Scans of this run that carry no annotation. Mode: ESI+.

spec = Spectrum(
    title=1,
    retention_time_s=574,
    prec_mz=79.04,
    peak_list=[(61.0109,23),(62.0188,7),(63.9980,100)]
)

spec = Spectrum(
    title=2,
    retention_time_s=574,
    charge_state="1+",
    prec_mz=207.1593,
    peak_list=[(53.0026,7),(55.0546,35),(57.0703,65),(83.0855,8),(89.0598,100),(101.0962,12),(107.0703,8),(133.0860,6)]
)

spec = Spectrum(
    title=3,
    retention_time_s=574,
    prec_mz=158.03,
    peak_list=[(61.0109,8),(62.0143,6),(63.9980,39),(64.9974,6),(65.0013,9),(79.0213,100),(80.0208,27),(80.0246,72)]
)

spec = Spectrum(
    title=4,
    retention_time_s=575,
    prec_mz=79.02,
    peak_list=[(61.0109,24),(62.0187,7),(63.9979,100),(79.0212,76)]
)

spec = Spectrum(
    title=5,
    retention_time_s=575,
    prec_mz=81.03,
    peak_list=[(63.0067,24),(64.0145,7),(65.9937,100)]
)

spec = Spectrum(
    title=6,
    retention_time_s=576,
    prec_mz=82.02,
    peak_list=[(64.0101,31),(65.0179,8),(65.9937,63),(66.9971,54),(82.0204,100)]
)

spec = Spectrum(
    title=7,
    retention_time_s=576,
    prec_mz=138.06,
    peak_list=[(60.0447,5),(61.0109,11),(63.9980,28),(79.0213,100)]
)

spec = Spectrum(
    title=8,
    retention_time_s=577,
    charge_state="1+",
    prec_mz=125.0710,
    peak_list=[(53.0390,11),(56.0498,5),(80.0495,54),(82.0652,19),(96.0444,5),(108.0444,100),(123.0553,10),(125.0710,12)]
)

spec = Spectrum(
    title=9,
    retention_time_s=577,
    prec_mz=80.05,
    peak_list=[(62.0103,16),(62.0142,41),(62.9901,4),(63.0181,5),(63.0220,12),(63.9979,93),(64.9973,64),(65.0012,77),(80.0494,100)]
)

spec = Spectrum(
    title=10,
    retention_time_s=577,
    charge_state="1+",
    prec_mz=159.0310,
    peak_list=[(61.0109,8),(63.0067,8),(63.9980,28),(65.9937,27),(79.0212,100),(81.0170,92)]
)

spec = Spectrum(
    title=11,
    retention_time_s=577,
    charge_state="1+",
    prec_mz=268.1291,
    peak_list=[(53.0390,27),(55.0182,5),(56.0498,9),(65.0388,4),(67.0418,6),(70.0288,6),(79.0543,5),(80.0495,50),(82.0652,66),(83.0492,6),(91.0543,8),(96.0444,4),(98.0601,8),(98.9842,10),(100.0393,4),(108.0444,100),(117.0573,5),(121.0648,6),(125.0710,51),(132.0807,4),(160.0759,12),(205.0971,10),(251.1026,13),(268.1292,37)]
)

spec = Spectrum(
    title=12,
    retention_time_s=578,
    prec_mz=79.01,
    peak_list=[(61.0109,23),(62.0187,8),(62.9901,4),(63.9979,100)]
)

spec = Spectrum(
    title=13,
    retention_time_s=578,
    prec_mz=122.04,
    peak_list=[(63.0067,14),(65.9937,50),(81.0170,100)]
)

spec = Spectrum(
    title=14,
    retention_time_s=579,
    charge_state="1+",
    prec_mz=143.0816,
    peak_list=[(53.0390,10),(54.0343,5),(55.0183,4),(56.0499,26),(57.0338,13),(67.0418,5),(70.0289,26),(80.0495,47),(82.0652,72),(84.0445,100),(98.0601,10),(100.0393,5),(108.0445,62),(125.0711,96),(126.0551,36),(143.0817,12)]
)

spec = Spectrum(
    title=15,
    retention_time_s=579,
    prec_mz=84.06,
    peak_list=[(53.0026,84),(55.0546,5),(56.0499,100)]
)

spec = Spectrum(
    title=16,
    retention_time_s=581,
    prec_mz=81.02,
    peak_list=[(63.0067,25),(64.0145,7),(65.9937,100),(81.0171,83)]
)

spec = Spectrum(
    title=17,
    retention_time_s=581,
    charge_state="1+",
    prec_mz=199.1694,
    peak_list=[(53.0026,12),(55.0546,19),(69.0700,100),(83.0856,4),(111.1170,36)]
)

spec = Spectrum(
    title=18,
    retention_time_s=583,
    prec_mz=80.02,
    peak_list=[(62.0103,15),(62.0143,43),(63.0181,6),(63.0221,13),(63.9980,100),(64.9974,70),(65.0013,82),(80.0208,52)]
)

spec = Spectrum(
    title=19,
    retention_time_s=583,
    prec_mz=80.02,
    peak_list=[(62.0103,16),(62.0143,43),(63.0181,5),(63.0221,12),(63.9980,100),(64.9974,64),(65.0013,79),(80.0208,51)]
)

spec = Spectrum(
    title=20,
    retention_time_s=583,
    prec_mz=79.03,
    peak_list=[(61.0109,23),(62.0187,7),(63.9980,100)]
)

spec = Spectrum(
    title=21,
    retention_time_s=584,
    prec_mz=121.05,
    peak_list=[(61.0109,13),(62.0103,5),(62.0142,11),(63.9979,72),(64.9973,16),(65.0012,19),(79.0212,100),(80.0207,31),(80.0245,85)]
)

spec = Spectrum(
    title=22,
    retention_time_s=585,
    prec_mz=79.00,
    peak_list=[(61.0109,22),(62.0188,7),(63.9980,100)]
)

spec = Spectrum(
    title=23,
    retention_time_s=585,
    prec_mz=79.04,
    peak_list=[(61.0109,23),(62.0187,7),(63.9980,100)]
)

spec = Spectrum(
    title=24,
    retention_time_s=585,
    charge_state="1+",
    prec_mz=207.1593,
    peak_list=[(53.0026,4),(55.0546,36),(57.0703,70),(73.0648,6),(83.0855,8),(89.0598,100),(101.0964,15),(107.0704,11),(130.0867,8),(133.0860,9)]
)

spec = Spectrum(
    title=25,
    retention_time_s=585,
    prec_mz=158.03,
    peak_list=[(61.0110,9),(62.0143,7),(63.9980,36),(64.9974,7),(65.0013,8),(79.0213,100),(80.0208,27),(80.0246,68)]
)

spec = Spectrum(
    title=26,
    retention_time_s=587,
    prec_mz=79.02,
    peak_list=[(61.0109,23),(62.0188,8),(63.9980,100),(79.0213,80)]
)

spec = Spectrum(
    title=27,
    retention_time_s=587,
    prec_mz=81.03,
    peak_list=[(63.0067,24),(64.0145,8),(65.9937,100)]
)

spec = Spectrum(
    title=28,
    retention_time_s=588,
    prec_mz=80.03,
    peak_list=[(62.0103,16),(62.0143,42),(63.0182,5),(63.0221,13),(63.9980,100),(64.9974,65),(65.0013,77)]
)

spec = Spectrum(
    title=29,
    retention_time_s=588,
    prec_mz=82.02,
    peak_list=[(64.0101,30),(64.9859,3),(65.0179,9),(65.9937,66),(66.9971,54),(82.0204,100)]
)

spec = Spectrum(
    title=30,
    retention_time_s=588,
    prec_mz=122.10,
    peak_list=[(63.0067,14),(65.9937,49),(81.0171,100),(122.0965,5)]
)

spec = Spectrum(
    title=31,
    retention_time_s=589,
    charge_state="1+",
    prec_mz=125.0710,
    peak_list=[(53.0390,13),(56.0498,7),(67.0418,6),(80.0495,73),(82.0652,34),(96.0444,5),(108.0445,100),(123.0554,9),(125.0711,13)]
)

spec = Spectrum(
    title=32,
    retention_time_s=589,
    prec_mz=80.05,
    peak_list=[(53.0390,4),(62.0103,12),(62.0142,35),(63.0181,4),(63.0220,11),(63.9979,80),(64.9973,54),(65.0012,66),(80.0494,100)]
)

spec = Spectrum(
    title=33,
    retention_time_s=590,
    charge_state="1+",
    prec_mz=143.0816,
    peak_list=[(53.0390,11),(54.0342,5),(55.0182,5),(56.0498,29),(57.0338,12),(67.0418,6),(70.0288,26),(80.0495,47),(82.0651,79),(84.0444,100),(98.0601,11),(100.0393,5),(108.0444,66),(125.0710,99),(126.0550,37),(143.0816,12)]
)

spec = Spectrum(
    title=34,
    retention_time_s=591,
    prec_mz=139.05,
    peak_list=[(61.0110,9),(61.0399,10),(63.9980,27),(79.0213,100)]
)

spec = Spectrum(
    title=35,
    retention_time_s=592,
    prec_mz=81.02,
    peak_list=[(63.0067,23),(64.0145,7),(65.9937,100),(81.0171,78)]
)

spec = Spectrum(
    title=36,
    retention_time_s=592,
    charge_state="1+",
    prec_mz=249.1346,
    peak_list=[(53.0390,7),(80.0495,34),(82.0652,31),(108.0445,81),(123.0554,7),(125.0711,100)]
)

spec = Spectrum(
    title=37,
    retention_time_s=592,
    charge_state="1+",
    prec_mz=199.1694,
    peak_list=[(53.0026,11),(55.0546,20),(69.0700,100),(111.1169,33)]
)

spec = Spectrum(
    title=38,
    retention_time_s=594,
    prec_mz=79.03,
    peak_list=[(61.0109,24),(62.0188,7),(63.9980,100)]
)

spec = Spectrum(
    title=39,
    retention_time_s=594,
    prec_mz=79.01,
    peak_list=[(61.0109,23),(62.0187,7),(62.9902,4),(63.9980,100)]
)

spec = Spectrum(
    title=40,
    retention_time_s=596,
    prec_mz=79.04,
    peak_list=[(61.0109,25),(62.0187,7),(63.9979,100)]
)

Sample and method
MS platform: Q Exactive
Sample: run type: standard; method: MS/MS fragmentation, positive mode; material: metabolite standard mixture 3 (sugars, organic acids, phosphates, nucleotides)
Dataset: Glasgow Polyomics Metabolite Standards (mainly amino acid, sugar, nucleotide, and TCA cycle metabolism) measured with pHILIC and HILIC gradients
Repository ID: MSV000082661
